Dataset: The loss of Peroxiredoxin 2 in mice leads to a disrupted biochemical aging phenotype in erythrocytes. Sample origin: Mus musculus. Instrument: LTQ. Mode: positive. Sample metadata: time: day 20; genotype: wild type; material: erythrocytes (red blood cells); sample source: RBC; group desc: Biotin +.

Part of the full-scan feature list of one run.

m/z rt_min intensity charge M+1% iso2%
282.1 3.18 1.4e4 - - -
627.3 3.18 1.3e4 - - -
353.4 3.18 1.1e4 - - -
285.2 3.18 1.0e4 - - -
628.4 3.18 9.0e3 - - -
359.4 3.18 7.5e3 - - -
388.9 3.18 6.5e3 - - -
139.2 3.19 3.1e4 - - -
277.0 3.19 2.5e4 - - -
407.5 3.19 7.4e3 - - -
355.2 3.19 7.0e3 - - -
163.1 3.20 2.8e4 - - -
275.3 3.20 1.5e4 - - -
558.2 3.20 1.1e4 - - -
345.0 3.20 9.5e3 - - -
432.4 3.20 6.6e3 - - -
409.1 3.21 1.3e4 - - -
320.0 3.21 1.2e4 - - -
318.1 3.21 1.0e4 - - -
303.4 3.21 8.0e3 - - -
394.5 3.21 4.9e4 - - -
226.1 3.23 2.3e4 - - -
189.0 3.23 2.1e4 - - -
104.2 3.23 2.1e4 - - -
119.1 3.23 1.6e4 - - -
120.2 3.23 7.4e3 - - -
453.8 3.23 6.7e3 - - -
172.2 3.23 5.1e4 - - -
121.2 3.23 2.3e4 - - -
460.2 3.23 1.1e4 - - -
142.2 3.23 9.6e3 - - -
314.0 3.23 9.4e3 - - -
534.2 3.24 3.7e4 1 23 12
264.1 3.24 9.8e3 - - -
343.4 3.24 8.4e3 - - -
539.2 3.24 7.7e3 - - -
337.1 3.24 6.6e3 - - -
411.1 3.25 2.4e4 - - -
441.1 3.25 1.8e4 - - -
464.1 3.25 1.6e4 1 36 16
243.1 3.25 1.1e4 - - -
298.3 3.26 9.5e3 - - -
361.1 3.26 3.6e4 1 24 17
323.3 3.26 1.6e4 - - -
349.1 3.26 1.2e4 - - -
378.2 3.26 7.7e3 - - -
516.7 3.26 6.8e3 - - -
191.1 3.27 2.0e4 - - -
295.2 3.27 1.8e4 - - -
101.2 3.28 1.3e4 - - -
122.3 3.28 1.1e4 - - -
409.4 3.28 9.1e3 - - -
517.2 3.28 7.0e3 - - -
405.4 3.28 6.2e3 - - -
154.2 3.28 9.4e3 - - -
420.1 3.28 8.3e3 - - -
411.8 3.29 1.7e4 - - -
231.1 3.30 1.8e4 - - -
322.2 3.30 7.1e3 - - -
485.1 3.31 8.7e3 - - -
367.3 3.31 7.2e3 - - -
148.3 3.32 3.1e4 - - -
408.5 3.33 8.7e3 - - -
564.3 3.34 4.9e4 1 23 9
129.1 3.34 4.1e4 - - -
207.0 3.34 2.5e4 - - -
111.2 3.34 6.9e3 - - -
569.2 3.34 6.6e3 1 26 -
578.3 3.34 2.6e4 1 36 -
407.3 3.34 1.0e4 - - -
504.2 3.34 7.9e3 - - -
249.1 3.35 8.9e3 - - -
393.2 3.35 8.1e3 - - -
322.5 3.35 6.3e3 - - -
209.0 3.36 2.6e4 - - -
342.3 3.36 6.5e3 - - -
347.1 3.36 6.3e3 - - -
208.1 3.37 3.0e4 - - -
230.1 3.37 1.4e4 - - -
375.2 3.38 6.5e3 - - -
402.4 3.39 9.1e3 - - -
278.2 3.39 2.8e4 - - -
238.1 3.39 1.1e4 - - -
409.1 3.39 1.0e4 - - -
174.1 3.40 4.9e4 - - -
211.0 3.40 3.2e4 - - -
411.5 3.41 2.5e4 - - -
266.0 3.41 1.5e4 - - -
341.2 3.41 1.1e4 - - -
494.0 3.41 8.5e3 - - -
514.3 3.42 7.6e3 1 25 -
345.2 3.42 7.1e3 - - -
583.6 3.42 6.3e3 - - -
608.3 3.42 3.4e4 1 45 -
192.1 3.42 3.3e4 - - -
146.2 3.43 3.8e4 - - -
310.3 3.43 7.8e3 - - -
387.2 3.43 7.6e3 - - -
156.2 3.43 7.5e3 - - -
622.3 3.44 2.2e4 1 22 -
377.9 3.44 1.7e4 - - -
250.1 3.44 9.7e3 - - -
379.1 3.44 7.9e3 - - -
305.1 3.44 6.8e3 - - -
251.1 3.45 2.0e4 - - -
265.1 3.45 1.1e4 - - -
309.3 3.45 7.4e3 - - -
259.2 3.45 1.3e4 - - -
176.1 3.46 3.3e4 - - -
116.2 3.46 1.5e4 - - -
413.3 3.46 8.5e3 - - -
159.1 3.47 2.5e4 - - -
272.1 3.47 1.4e4 - - -
408.4 3.47 1.0e4 - - -
177.0 3.47 2.9e4 - - -
394.5 3.48 5.1e4 - - -
128.2 3.48 2.1e4 - - -
412.0 3.48 1.3e4 - - -
347.3 3.48 6.6e3 - - -
366.1 3.48 6.6e3 - - -
233.3 3.49 2.3e4 - - -
258.1 3.49 1.3e4 - - -
475.3 3.50 6.6e3 - - -
464.0 3.50 4.0e4 1 30 -
652.3 3.50 2.4e4 1 28 -
335.1 3.50 2.3e4 1 30 -
271.1 3.50 1.5e4 - - -
453.4 3.50 9.7e3 - - -
441.2 3.50 8.8e3 - - -
470.2 3.50 8.3e3 1 33 -
175.0 3.51 3.7e4 - - -
194.1 3.51 3.1e4 - - -
371.2 3.51 9.1e3 - - -
322.2 3.51 6.7e3 - - -
164.0 3.52 4.9e4 - - -
178.1 3.52 3.0e4 - - -
161.0 3.52 2.6e4 - - -
190.1 3.52 2.3e4 - - -
158.2 3.52 2.1e4 - - -
342.3 3.52 1.7e4 - - -
666.3 3.52 1.4e4 1 63 -
288.0 3.52 1.2e4 - - -
370.3 3.52 8.7e3 - - -
389.2 3.53 1.7e4 - - -
390.5 3.53 1.4e4 - - -
342.0 3.53 1.2e4 - - -
285.1 3.53 1.1e4 - - -
337.0 3.53 7.7e3 - - -
312.2 3.53 2.0e4 - - -
466.2 3.53 1.1e4 - - -
388.3 3.53 7.8e3 - - -
344.1 3.53 7.3e3 - - -
298.0 3.54 3.0e4 - - -
290.0 3.54 1.5e4 - - -
385.4 3.54 1.4e4 - - -
293.2 3.54 1.4e4 - - -
317.6 3.54 1.3e4 - - -
292.2 3.54 8.4e3 - - -
333.8 3.54 6.7e3 - - -
609.3 3.54 6.3e3 - - -
442.4 3.54 6.3e3 - - -
419.2 3.55 3.5e4 1 37 17
428.1 3.55 3.1e4 - - -
418.2 3.55 2.7e4 - - -
430.4 3.55 2.4e4 - - -
460.9 3.55 1.1e4 - - -
433.2 3.55 9.5e3 - - -
99.3 3.55 9.4e3 - - -
310.0 3.55 9.3e3 - - -
584.8 3.55 7.6e3 - - -
475.0 3.55 7.5e3 - - -
353.2 3.55 6.4e3 - - -
424.2 3.55 5.5e4 - - -
425.2 3.55 5.0e4 - - -
448.8 3.55 4.3e4 - - -
416.2 3.55 3.9e4 - - -
450.0 3.55 3.7e4 - - -
611.7 3.55 3.7e4 - - -
426.2 3.55 3.3e4 - - -
241.1 3.55 3.1e4 - - -
316.1 3.55 3.1e4 - - -
598.9 3.55 2.9e4 - - -
597.7 3.55 2.0e4 - - -
461.9 3.55 1.6e4 - - -
602.8 3.55 1.4e4 - - -
613.0 3.55 1.1e4 - - -
374.5 3.55 9.5e3 - - -
471.9 3.55 9.3e3 - - -
616.2 3.55 9.0e3 - - -
517.0 3.55 8.0e3 - - -
605.9 3.55 7.9e3 1 54 -
315.1 3.56 5.2e4 - - -
593.9 3.56 4.7e4 - - -
596.0 3.56 4.5e4 - - -
359.2 3.56 3.2e4 - - -
137.2 3.56 3.1e4 - - -
358.2 3.56 2.8e4 - - -
360.0 3.56 2.7e4 - - -
233.0 3.56 2.5e4 - - -
429.2 3.56 2.2e4 - - -
